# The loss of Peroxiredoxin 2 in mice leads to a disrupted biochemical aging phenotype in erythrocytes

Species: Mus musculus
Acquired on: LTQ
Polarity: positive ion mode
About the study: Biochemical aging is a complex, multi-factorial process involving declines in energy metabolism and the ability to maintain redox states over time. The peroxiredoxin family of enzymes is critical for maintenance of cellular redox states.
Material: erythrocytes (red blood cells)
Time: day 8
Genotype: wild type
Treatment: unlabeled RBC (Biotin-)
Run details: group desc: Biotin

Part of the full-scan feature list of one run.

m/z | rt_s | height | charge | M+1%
768.5 | 333 | 4.7e5 | 1 | 49
480.1 | 333 | 2.9e5 | 1 | 26
552.3 | 333 | 2.0e5 | 1 | 39
766.5 | 333 | 1.6e5 | 1 | 65
417.4 | 333 | 1.4e5 | - | -
854.5 | 333 | 1.2e5 | 1 | 66
648.3 | 333 | 1.1e5 | 1 | 55
332.1 | 333 | 1.1e5 | 1 | 37
594.3 | 333 | 1.0e5 | 1 | 50
832.4 | 333 | 9.9e4 | - | -
844.6 | 333 | 8.8e4 | 1 | 46
742.6 | 333 | 8.1e4 | 1 | 26
466.2 | 333 | 8.0e4 | - | -
804.5 | 333 | 7.8e4 | 1 | 44
778.5 | 333 | 7.7e4 | 1 | 49
518.3 | 333 | 3.0e6 | 1 | 26
680.0 | 333 | 9.1e5 | 1 | 46
663.3 | 333 | 8.7e5 | 1 | 46
685.5 | 333 | 4.4e5 | 1 | 48
815.5 | 333 | 3.4e5 | 1 | 61
469.4 | 333 | 2.3e5 | - | -
790.3 | 333 | 1.3e5 | 1 | 52
441.4 | 333 | 1.2e5 | - | -
356.2 | 333 | 1.2e5 | 1 | 38
391.1 | 333 | 1.2e5 | - | -
586.1 | 333 | 8.6e4 | - | -
856.5 | 333 | 7.9e4 | 1 | 58
496.4 | 333 | 1.3e6 | 1 | 27
385.3 | 333 | 8.0e4 | - | -
463.6 | 333 | 7.2e4 | - | -
464.2 | 334 | 4.0e5 | 1 | 33
336.2 | 334 | 8.9e4 | - | -
380.2 | 334 | 7.5e4 | - | -
292.2 | 334 | 7.4e4 | 1 | 25
442.1 | 334 | 3.6e6 | 1 | 25
447.3 | 334 | 6.2e5 | 1 | 30
722.2 | 334 | 2.5e5 | 1 | 54
454.1 | 334 | 2.2e5 | - | -
484.0 | 335 | 1.5e5 | 1 | 36
346.1 | 335 | 1.1e5 | 1 | 27
